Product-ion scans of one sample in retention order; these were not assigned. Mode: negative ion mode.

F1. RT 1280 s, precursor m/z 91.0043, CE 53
masses = [51.9250, 56.2450, 58.6289]
heights = [71.3, 79.2, 100.0]

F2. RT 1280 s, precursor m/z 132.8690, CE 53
masses = [56.9261, 78.5476, 81.6364, 83.8054, 89.0212, 115.4878, 132.8691]
heights = [7.8, 9.8, 8.6, 9.3, 9.4, 11.5, 100.0]

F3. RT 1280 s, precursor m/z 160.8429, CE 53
masses = [50.8864, 55.6285, 73.0297, 75.5206, 86.3214, 99.5088, 144.3620, 160.8437]
heights = [16.4, 18.8, 25.5, 24.0, 23.0, 19.8, 24.2, 100.0]

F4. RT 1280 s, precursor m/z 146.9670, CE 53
masses = [57.0551, 61.9882, 87.9259, 89.0250, 94.9716, 102.9502, 123.9474]
heights = [3.5, 100.0, 5.1, 5.4, 4.6, 4.6, 5.5]

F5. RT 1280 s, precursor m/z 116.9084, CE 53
masses = [71.0502, 73.0296, 99.9267]
heights = [39.0, 51.6, 100.0]

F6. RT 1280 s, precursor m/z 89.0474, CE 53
masses = [71.0139, 87.0093]
heights = [100.0, 83.6]

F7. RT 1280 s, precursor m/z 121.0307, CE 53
masses = [50.3069, 50.3888, 63.4813, 71.4380, 91.9752, 121.0308]
heights = [19.4, 23.0, 21.4, 22.3, 26.3, 100.0]

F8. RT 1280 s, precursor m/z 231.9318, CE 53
masses = [53.0783, 55.3278, 55.5515, 75.9838, 88.5831, 112.7659, 122.2709, 128.2245, 136.2465, 142.7251, 152.7417]
heights = [64.4, 67.4, 79.1, 71.0, 75.3, 97.9, 74.3, 80.2, 78.6, 85.0, 100.0]

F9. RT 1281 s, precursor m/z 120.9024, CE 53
masses = [54.0645, 75.5901]
heights = [82.1, 100.0]

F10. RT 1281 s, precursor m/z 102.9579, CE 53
masses = [57.0344, 59.0136, 73.0297]
heights = [55.0, 100.0, 58.3]

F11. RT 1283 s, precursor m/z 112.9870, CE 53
masses = [52.7803, 60.5503, 60.6469, 68.9958, 72.8416, 74.2184, 76.5738]
heights = [6.4, 5.5, 6.0, 100.0, 7.1, 7.4, 8.0]

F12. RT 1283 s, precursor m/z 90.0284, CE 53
masses = [62.5357, 73.2262, 81.9346, 90.0284]
heights = [4.7, 5.5, 4.8, 100.0]

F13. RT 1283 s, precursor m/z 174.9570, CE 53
masses = [62.9940, 90.9720, 105.9599, 118.9677, 146.9623, 174.9577]
heights = [7.4, 57.6, 8.8, 100.0, 84.3, 10.3]

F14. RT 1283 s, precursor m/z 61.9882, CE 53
masses = [61.9882]
heights = [100.0]

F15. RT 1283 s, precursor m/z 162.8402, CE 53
masses = [53.7310, 59.5375, 65.3522, 91.9743, 116.2576, 131.7683, 133.9711, 162.8405]
heights = [17.0, 18.3, 17.8, 19.0, 20.3, 21.7, 24.2, 100.0]

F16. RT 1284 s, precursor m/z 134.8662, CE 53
masses = [58.5356, 63.9739, 67.2616, 91.6469, 129.2386, 134.8668]
heights = [11.9, 10.4, 10.8, 11.1, 11.0, 100.0]

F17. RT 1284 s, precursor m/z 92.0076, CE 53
masses = [84.9575]
heights = [100.0]

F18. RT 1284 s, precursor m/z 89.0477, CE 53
masses = [71.0139, 87.0093]
heights = [100.0, 60.3]

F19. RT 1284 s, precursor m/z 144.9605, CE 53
masses = [67.9638, 87.5314, 132.3062, 136.9948]
heights = [92.8, 82.5, 86.2, 100.0]

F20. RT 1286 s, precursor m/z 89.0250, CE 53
masses = [71.0140, 87.0094, 89.0252]
heights = [2.6, 2.4, 100.0]

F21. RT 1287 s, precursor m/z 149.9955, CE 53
masses = [75.9686, 91.9753, 144.0267, 145.9941]
heights = [72.2, 100.0, 83.2, 78.5]

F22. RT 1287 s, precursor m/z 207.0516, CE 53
masses = [57.4169, 79.3631, 85.4819, 88.0551, 155.9525]
heights = [83.0, 92.2, 88.2, 99.8, 100.0]

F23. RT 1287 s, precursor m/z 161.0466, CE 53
masses = [57.6317, 62.1173, 78.6490, 91.7605, 105.5224, 126.2537]
heights = [76.3, 83.5, 74.8, 81.7, 83.5, 100.0]

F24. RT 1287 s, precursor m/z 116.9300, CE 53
masses = [61.0619, 73.0294, 99.9268, 116.9302]
heights = [35.7, 33.4, 100.0, 50.2]

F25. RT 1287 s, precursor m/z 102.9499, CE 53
masses = [52.0027, 57.0344, 59.0136, 73.0295]
heights = [20.0, 75.0, 100.0, 41.9]

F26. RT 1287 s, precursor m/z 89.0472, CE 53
masses = [71.0139, 87.0095]
heights = [100.0, 69.6]

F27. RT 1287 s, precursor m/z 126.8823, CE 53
masses = [66.5134, 82.9466, 93.8437, 111.9715]
heights = [13.2, 100.0, 14.2, 13.7]

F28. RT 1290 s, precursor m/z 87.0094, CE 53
masses = [54.4814, 54.4862, 79.3091, 85.3428, 87.0094]
heights = [18.7, 20.4, 21.0, 20.8, 100.0]

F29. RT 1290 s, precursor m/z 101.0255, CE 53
masses = [55.7493, 65.0599, 95.3197]
heights = [88.0, 100.0, 95.5]

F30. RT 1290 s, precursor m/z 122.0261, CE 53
masses = [61.9883, 67.9193, 80.9770, 89.9444, 91.9738, 92.0136, 94.0308, 122.0258]
heights = [66.1, 48.7, 61.9, 53.4, 71.3, 63.7, 70.3, 100.0]

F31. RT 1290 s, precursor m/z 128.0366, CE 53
masses = [52.0361, 55.2623, 73.1490, 74.8092, 80.2734, 85.2024, 85.5370, 128.0368]
heights = [37.7, 34.4, 38.5, 39.7, 38.2, 41.7, 45.1, 100.0]

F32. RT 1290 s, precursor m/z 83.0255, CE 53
masses = [50.3568, 79.8628, 83.0256]
heights = [33.2, 33.6, 100.0]

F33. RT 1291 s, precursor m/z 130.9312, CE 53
masses = [85.0661, 86.9406, 90.9325, 101.9916]
heights = [100.0, 85.1, 50.7, 51.4]

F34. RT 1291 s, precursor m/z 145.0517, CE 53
masses = [58.2144, 61.3289, 66.2463, 78.9697, 134.9092]
heights = [80.7, 83.3, 78.7, 92.0, 100.0]

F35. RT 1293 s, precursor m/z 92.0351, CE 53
masses = [54.7830, 62.1030, 80.2311, 84.1988, 92.0353]
heights = [4.9, 5.2, 5.3, 5.2, 100.0]

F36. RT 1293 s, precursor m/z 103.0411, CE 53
masses = [57.0344, 59.0136, 73.0297, 78.9064, 103.0413]
heights = [51.3, 100.0, 35.5, 23.5, 98.4]

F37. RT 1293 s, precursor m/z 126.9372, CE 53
masses = [52.0620, 52.6757, 62.2457, 82.9466, 101.3093]
heights = [15.7, 14.7, 16.1, 100.0, 15.5]

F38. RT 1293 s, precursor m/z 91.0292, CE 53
masses = [63.9772, 86.0415, 89.3064, 91.0297]
heights = [22.3, 24.9, 23.7, 100.0]

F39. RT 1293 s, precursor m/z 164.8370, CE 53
masses = [95.1321, 138.8621, 154.0946, 164.8377]
heights = [89.8, 82.2, 80.9, 100.0]

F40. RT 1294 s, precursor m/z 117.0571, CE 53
masses = [71.0503, 73.0296, 99.9269, 114.9362]
heights = [38.1, 48.2, 100.0, 26.3]

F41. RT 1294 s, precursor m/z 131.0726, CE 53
masses = [76.5758, 78.1475, 85.0665, 91.9747, 97.1657, 102.1720]
heights = [62.4, 61.5, 100.0, 82.5, 61.3, 68.3]

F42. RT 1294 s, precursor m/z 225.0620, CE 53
masses = [59.9776, 61.9413, 69.0557, 139.1009]
heights = [89.6, 81.5, 100.0, 90.7]

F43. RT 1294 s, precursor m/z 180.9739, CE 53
masses = [54.9810, 86.1691, 87.7360, 95.0609, 104.2393, 112.6513]
heights = [70.9, 88.0, 86.0, 76.1, 100.0, 87.4]

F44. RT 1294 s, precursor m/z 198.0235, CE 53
masses = [55.3658, 56.6123, 63.1394, 63.9623, 107.2044, 112.8280, 157.4763, 162.9735, 189.7155, 198.0238]
heights = [71.6, 84.3, 73.4, 89.6, 92.9, 83.3, 89.9, 84.5, 99.8, 100.0]

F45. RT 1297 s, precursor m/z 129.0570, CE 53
masses = [66.0656, 84.9438, 119.0866, 126.1570]
heights = [30.3, 100.0, 32.7, 32.8]

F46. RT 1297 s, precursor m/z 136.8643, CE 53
masses = [73.8986, 79.9103, 93.0354, 136.8639]
heights = [24.5, 21.1, 100.0, 86.9]

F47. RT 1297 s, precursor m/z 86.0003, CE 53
masses = [63.1161, 73.8856, 77.1681, 86.0003]
heights = [31.6, 28.7, 33.2, 100.0]

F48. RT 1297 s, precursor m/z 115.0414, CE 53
masses = [65.6201, 74.1113, 75.3788]
heights = [100.0, 91.1, 80.2]

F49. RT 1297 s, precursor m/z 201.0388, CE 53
masses = [52.7328, 56.1517, 89.0250, 97.9679, 146.0061, 187.4820]
heights = [28.9, 29.1, 100.0, 33.7, 30.4, 35.5]

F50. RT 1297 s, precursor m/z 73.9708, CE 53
masses = [55.1929, 55.4821, 56.2795, 66.7218, 70.5254]
heights = [83.9, 81.7, 79.2, 89.2, 100.0]

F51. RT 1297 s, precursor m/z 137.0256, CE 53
masses = [52.0123, 67.9831, 93.0355, 123.0897]
heights = [20.1, 19.7, 100.0, 25.3]

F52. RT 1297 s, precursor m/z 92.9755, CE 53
masses = [50.2454, 51.7908, 59.5423, 69.1720]
heights = [91.5, 81.7, 88.1, 100.0]

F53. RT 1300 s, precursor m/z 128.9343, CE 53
masses = [52.2219, 59.3594, 61.5032, 62.1605, 62.3799, 83.4044, 84.9439, 124.0790]
heights = [23.6, 23.6, 25.2, 27.4, 25.0, 29.0, 100.0, 30.9]

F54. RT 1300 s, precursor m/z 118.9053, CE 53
masses = [64.0511, 111.0109]
heights = [100.0, 94.9]

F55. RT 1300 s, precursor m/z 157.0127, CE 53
masses = [51.0076, 51.0103, 89.0252, 121.8400, 152.8500]
heights = [17.9, 17.4, 100.0, 18.6, 19.7]

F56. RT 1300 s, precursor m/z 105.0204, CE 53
masses = [62.3043, 63.5834, 74.8533, 91.9747, 95.4334]
heights = [58.1, 57.4, 62.1, 100.0, 75.8]

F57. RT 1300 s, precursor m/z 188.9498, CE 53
masses = [52.9624, 72.5984, 74.7403, 83.8796, 103.4583, 154.7387, 179.1194]
heights = [63.3, 67.1, 76.0, 75.7, 100.0, 84.9, 79.5]

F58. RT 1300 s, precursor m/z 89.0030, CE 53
masses = [71.0139, 87.0094]
heights = [100.0, 68.4]

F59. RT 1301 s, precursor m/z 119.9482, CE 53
masses = [57.8492, 61.9882, 65.0581, 70.7011, 86.7447, 111.2338]
heights = [16.9, 100.0, 16.3, 15.5, 16.2, 20.2]

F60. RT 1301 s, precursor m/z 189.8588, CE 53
masses = [55.7160, 71.8014, 72.6931, 87.1752, 91.9740, 98.8297, 161.9427, 177.0500]
heights = [68.6, 75.4, 82.1, 76.9, 94.1, 75.9, 100.0, 82.7]

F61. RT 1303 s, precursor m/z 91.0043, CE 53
masses = [71.4088]
heights = [100.0]

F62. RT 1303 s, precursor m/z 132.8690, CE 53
masses = [56.3943, 66.3516, 76.7577, 82.5157, 104.7801, 132.8691]
heights = [8.1, 8.0, 8.4, 7.5, 7.5, 100.0]

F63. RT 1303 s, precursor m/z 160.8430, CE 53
masses = [52.2975, 55.4171, 55.5942, 73.0297, 88.4032, 96.4056, 108.1725, 160.8433]
heights = [15.1, 15.8, 14.1, 21.5, 17.8, 18.3, 19.8, 100.0]

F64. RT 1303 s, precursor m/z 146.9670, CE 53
masses = [61.9884, 72.9607, 89.0254, 102.9496]
heights = [100.0, 3.9, 4.2, 4.6]

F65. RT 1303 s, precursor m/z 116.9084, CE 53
masses = [73.0299, 85.1194, 99.9267]
heights = [81.6, 45.1, 100.0]

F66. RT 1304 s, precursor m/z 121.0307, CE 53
masses = [51.3282, 55.1749, 62.4885, 64.4292, 64.6495, 76.6685, 77.6043, 86.7631, 108.7833, 116.8454, 121.0309]
heights = [15.9, 15.5, 15.0, 16.3, 19.6, 19.3, 16.9, 18.6, 16.6, 19.8, 100.0]

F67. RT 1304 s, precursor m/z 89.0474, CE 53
masses = [71.0139, 87.0096]
heights = [100.0, 56.8]

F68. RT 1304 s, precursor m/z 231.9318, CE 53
masses = [86.1062, 118.1299, 137.5794]
heights = [96.5, 93.1, 100.0]

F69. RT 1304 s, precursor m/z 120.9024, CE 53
masses = [69.1682, 74.1108, 75.7722, 84.4650]
heights = [97.2, 83.4, 96.5, 100.0]

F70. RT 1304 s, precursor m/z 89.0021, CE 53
masses = [71.0139, 87.0094]
heights = [100.0, 60.4]

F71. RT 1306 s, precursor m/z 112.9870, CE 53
masses = [61.4424, 68.9958, 93.7541, 100.7332, 100.7575]
heights = [5.3, 100.0, 6.6, 6.1, 5.4]

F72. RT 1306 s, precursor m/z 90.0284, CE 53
masses = [50.0229, 51.1268, 53.2170, 57.1194, 60.6585, 90.0284]
heights = [5.3, 4.9, 4.3, 4.6, 4.7, 100.0]

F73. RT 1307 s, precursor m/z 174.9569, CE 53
masses = [62.9766, 90.9722, 118.9678, 146.9626]
heights = [9.0, 71.7, 100.0, 88.1]

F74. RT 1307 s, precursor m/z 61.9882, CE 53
masses = [61.9883]
heights = [100.0]

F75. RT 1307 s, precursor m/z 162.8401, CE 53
masses = [52.3147, 55.5782, 64.6217, 82.9539, 162.8403]
heights = [26.1, 27.2, 28.5, 27.6, 100.0]

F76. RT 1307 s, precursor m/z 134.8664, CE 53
masses = [53.6516, 53.8810, 54.4862, 69.4197, 81.0019, 86.8436, 88.8234, 94.6163, 134.8666]
heights = [10.1, 11.8, 12.9, 12.1, 12.7, 12.6, 14.3, 13.5, 100.0]

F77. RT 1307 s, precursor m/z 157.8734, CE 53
masses = [57.9755, 64.0211, 75.1668, 81.1426, 87.5958, 114.7331, 139.5499, 152.3718, 157.8733]
heights = [100.0, 12.2, 13.7, 12.1, 14.0, 13.4, 13.2, 13.4, 24.1]

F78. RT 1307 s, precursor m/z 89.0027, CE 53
masses = [71.0140, 87.0096]
heights = [100.0, 55.3]

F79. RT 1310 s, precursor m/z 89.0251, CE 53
masses = [71.0138, 87.0096, 89.0250]
heights = [3.3, 2.3, 100.0]

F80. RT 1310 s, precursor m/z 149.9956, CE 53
masses = [50.8274, 57.0068, 62.3962, 66.1692, 74.6516, 77.5708]
heights = [92.5, 85.0, 85.3, 93.6, 83.5, 100.0]

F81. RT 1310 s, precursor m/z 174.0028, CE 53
masses = [56.2427, 61.9882, 62.2718, 66.5079, 67.8155, 71.4901, 75.2109, 83.3340, 84.3635, 91.9752, 124.7377, 167.8243]
heights = [4.6, 100.0, 5.1, 5.7, 5.0, 5.1, 5.8, 6.0, 5.1, 7.6, 5.8, 5.5]

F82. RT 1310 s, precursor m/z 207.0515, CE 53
masses = [50.1341, 56.5685, 65.1359, 88.4650]
heights = [77.2, 100.0, 84.5, 95.4]

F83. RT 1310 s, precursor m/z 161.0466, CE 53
masses = [56.9082, 59.0136, 68.1002]
heights = [87.7, 100.0, 88.3]

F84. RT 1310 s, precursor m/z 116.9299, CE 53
masses = [51.2999, 52.1495, 74.9967, 87.4222, 99.9268, 116.9301]
heights = [41.1, 42.5, 53.5, 52.5, 100.0, 95.5]

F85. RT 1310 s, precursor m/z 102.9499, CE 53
masses = [57.0342, 59.0137, 73.0296, 91.9758]
heights = [37.5, 100.0, 36.7, 20.7]

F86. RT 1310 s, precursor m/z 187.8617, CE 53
masses = [50.7300, 54.1967, 55.6447, 62.0411, 66.3241, 66.6801, 141.8697, 147.7452, 159.8800]
heights = [58.8, 48.1, 58.3, 56.0, 54.5, 64.9, 100.0, 64.0, 78.2]

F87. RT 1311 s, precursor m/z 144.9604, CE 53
masses = [62.4657, 76.9082, 78.9552, 84.3164, 91.9726, 105.4587, 122.6564]
heights = [78.7, 83.5, 93.6, 84.2, 100.0, 80.4, 88.2]

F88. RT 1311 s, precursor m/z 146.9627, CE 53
masses = [61.9882, 89.0250, 89.0657, 102.9500]
heights = [100.0, 5.1, 3.2, 4.0]

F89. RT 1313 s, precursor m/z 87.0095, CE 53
masses = [62.8255, 87.0095]
heights = [26.6, 100.0]

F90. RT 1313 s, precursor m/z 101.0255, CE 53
masses = [55.7295, 57.4331, 63.5715, 64.4948, 69.1771, 90.7124]
heights = [71.3, 86.9, 73.2, 70.7, 78.0, 100.0]

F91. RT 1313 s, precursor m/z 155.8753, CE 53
masses = [50.8513, 57.7437, 57.9755, 59.7025, 60.3929, 60.6147, 61.3377, 62.0699, 78.1395, 100.3317, 121.3855, 148.4564, 155.8751]
heights = [11.2, 15.7, 100.0, 11.4, 11.7, 16.5, 13.4, 12.5, 12.0, 14.2, 14.8, 16.7, 31.3]

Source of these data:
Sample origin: Rattus norvegicus
Mass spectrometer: Thermo Q Exactive Orbitrap
Preparation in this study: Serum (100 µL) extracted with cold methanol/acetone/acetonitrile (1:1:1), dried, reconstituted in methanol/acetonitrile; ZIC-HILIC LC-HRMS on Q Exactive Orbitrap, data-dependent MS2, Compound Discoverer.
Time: 3 weeks treatment
Health: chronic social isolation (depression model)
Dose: 15 mg/kg/day
Treatment: fluoxetine
Material: serum
Title: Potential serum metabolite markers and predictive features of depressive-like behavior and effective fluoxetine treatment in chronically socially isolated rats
